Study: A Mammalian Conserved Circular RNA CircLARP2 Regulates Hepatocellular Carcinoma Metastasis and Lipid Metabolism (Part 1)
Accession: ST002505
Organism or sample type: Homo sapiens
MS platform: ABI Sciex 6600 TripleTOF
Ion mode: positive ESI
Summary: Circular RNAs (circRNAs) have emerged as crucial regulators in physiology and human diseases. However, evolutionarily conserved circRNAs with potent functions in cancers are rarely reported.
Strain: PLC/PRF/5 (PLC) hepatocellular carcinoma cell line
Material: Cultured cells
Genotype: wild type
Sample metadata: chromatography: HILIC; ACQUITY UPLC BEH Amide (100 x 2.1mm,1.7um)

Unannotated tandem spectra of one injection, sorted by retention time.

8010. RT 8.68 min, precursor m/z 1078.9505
strong (20-100%): [1078.9573,1075.0697,1074.8394,1074.7010,1074.5813,1061.0444,955.8515,955.5214,955.3954]

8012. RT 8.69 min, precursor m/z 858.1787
strong (20-100%): [858.1858,818.0723,817.9557,817.7186,817.5860,683.1459,635.7051,620.3760,619.3264,603.0337,383.1674,373.1851,359.1626,344.1771,261.1173,260.1123,243.0856,229.1192,201.1344,129.1024,104.0541,102.0542,86.0921,84.0843,84.0431,72.0844,70.0634,56.0488]

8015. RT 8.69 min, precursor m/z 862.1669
strong (20-100%): [860.4720,860.3937,860.2783,860.1258,860.0722,859.9651,859.8621,859.7838,859.7590,859.6642,859.5530,859.5283,859.3718,859.3223,859.2729,859.1699,859.1534,859.0876,858.5811,858.2558,856.6633,856.4618,804.4680,373.1959,260.1078,104.0513,84.0792,84.0470]

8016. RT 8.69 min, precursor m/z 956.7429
weak (0-20%): [955.0486,954.8618,954.4928,954.1194,953.7635,953.7028,953.6290,953.1691,952.6356,936.7458,933.6475,911.8013,862.2743,862.1918,862.1381,862.0845,862.0515,861.9525,861.8658,861.7668,861.7462,860.1547,859.8826,859.7632]
strong (20-100%): [956.7430]

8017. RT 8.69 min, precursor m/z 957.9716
weak (0-20%): [956.4083,956.1824,956.0911,955.9781,955.8565,955.7739,955.7435,955.6132,954.8879,954.7924,954.7446,954.6187,954.2974,954.2019,953.7375,953.6290,953.2819,952.2843,951.7206,931.4761,918.0922,861.9731,861.8617,861.7585,761.9716,725.9304,149.0727]
strong (20-100%): [957.9778]

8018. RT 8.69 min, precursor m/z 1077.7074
weak (0-20%): [1075.2362,1075.0612,1074.2642,1074.2181,1074.0800,1074.0477,1072.8138,1065.3018,958.0909,957.9343,957.7734,957.6125]
strong (20-100%): [1077.7213,1075.3376,1073.9373,957.7386,957.6429,957.5125,955.4481]

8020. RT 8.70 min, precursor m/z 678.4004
strong (20-100%): [602.3575,589.4017,492.2525,373.2013,373.1796,260.1191,260.1033,257.1158,243.0922,229.1341,184.0762,148.0741,104.0470,102.0613,102.0528,86.0921,84.0792,72.0773]

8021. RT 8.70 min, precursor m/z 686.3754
weak (0-20%): [635.3722,564.0360,221.0910]
strong (20-100%): [686.3707,503.3259]

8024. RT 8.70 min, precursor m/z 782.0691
strong (20-100%): [782.0712,780.0605,729.2925,726.5135,726.4151,688.1353,683.1348,682.8814,682.6281,661.8973,653.3641,630.3559,630.3206,619.3334,619.3089,589.3641,501.2756,260.1078,243.0856,187.1413,129.1024,104.0541,86.0934,84.0856,84.0766,84.0405,72.0773,70.0681]

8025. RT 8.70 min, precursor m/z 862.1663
weak (0-20%): [860.6616,860.5421,860.4679,860.4349,860.2700,860.0887,860.0475,859.9898,859.9651,859.8579,859.6973,859.5695,859.4583,859.4006,859.3223,859.2853,858.3916,858.3052,858.1528,856.6510,822.8097,820.1958,781.7018,781.5997,260.0942,215.1514,104.0498]
strong (20-100%): [862.1752]

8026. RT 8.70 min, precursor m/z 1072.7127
strong (20-100%): [1069.2314,1069.1119,1069.0109,1068.9650,1068.8225,1065.1825,1058.5337,1004.5731,910.5246,862.2661,862.1546,862.0680,862.0474,861.9731,861.8823,861.8452,861.7627,859.0999,858.4575,783.4709,662.4036,201.1144]

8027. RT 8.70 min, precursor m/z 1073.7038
weak (0-20%): [1072.0959,1071.9580,1071.8291,1071.8015,1071.0931,1070.8126,1070.7805,1070.6150,1070.5919,1070.4540,862.2619,862.1752,861.8493,861.7503]
strong (20-100%): [1073.7024,1070.7345]
